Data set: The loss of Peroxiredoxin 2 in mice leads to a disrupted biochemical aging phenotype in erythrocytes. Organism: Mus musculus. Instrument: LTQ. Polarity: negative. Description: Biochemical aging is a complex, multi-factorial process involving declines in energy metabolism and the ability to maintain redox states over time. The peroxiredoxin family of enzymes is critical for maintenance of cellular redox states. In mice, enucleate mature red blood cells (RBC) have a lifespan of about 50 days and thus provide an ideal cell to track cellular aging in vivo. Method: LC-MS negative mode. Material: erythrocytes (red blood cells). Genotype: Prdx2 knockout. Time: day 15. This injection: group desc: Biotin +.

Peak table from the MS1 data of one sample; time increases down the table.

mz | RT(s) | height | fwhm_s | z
414.6 | 375 | 4.2e3 | 3 | -
644.7 | 375 | 4.2e3 | 12 | -
324.4 | 375 | 4.1e3 | 3 | -
422.3 | 375 | 3.7e3 | 3 | -
693.3 | 375 | 3.4e3 | 3 | -
787.8 | 375 | 3.3e3 | 3 | -
354.6 | 375 | 3.3e3 | 6 | -
611.1 | 375 | 3.1e3 | 5 | -
708.4 | 375 | 3.0e3 | 3 | -
479.7 | 375 | 2.5e3 | 4 | -
321.5 | 375 | 2.5e3 | 11 | -
653.8 | 375 | 2.5e3 | 5 | -
217.2 | 375 | 2.3e3 | 4 | -
462.7 | 375 | 2.1e3 | 7 | -
715.5 | 375 | 1.9e3 | 3 | -
733.9 | 375 | 1.8e3 | 5 | -
493.5 | 375 | 1.7e3 | 3 | -
594.7 | 375 | 1.4e3 | 3 | -
506.9 | 375 | 7.7e3 | 4 | -
680.7 | 375 | 6.4e3 | 3 | 1
459.0 | 375 | 5.0e3 | 3 | -
809.5 | 375 | 4.8e3 | 6 | -
400.2 | 375 | 4.8e3 | 6 | 1
849.4 | 375 | 4.4e3 | 6 | -
541.8 | 375 | 2.9e3 | 3 | -
235.2 | 375 | 2.7e3 | 9 | -
626.7 | 375 | 2.4e3 | 3 | -
706.8 | 375 | 2.2e3 | 5 | -
236.2 | 375 | 2.1e3 | 9 | -
388.1 | 375 | 2.0e3 | 3 | -
596.4 | 375 | 1.5e3 | 3 | -
716.5 | 375 | 1.4e3 | 4 | -
330.6 | 375 | 9.0e3 | 5 | -
504.8 | 375 | 7.7e3 | 2 | -
869.5 | 375 | 7.0e3 | 3 | -
381.3 | 375 | 5.5e3 | 7 | -
707.7 | 375 | 5.5e3 | 2 | -
902.5 | 375 | 4.9e3 | 4 | -
901.5 | 375 | 4.8e3 | 6 | -
371.5 | 375 | 3.7e3 | 4 | -
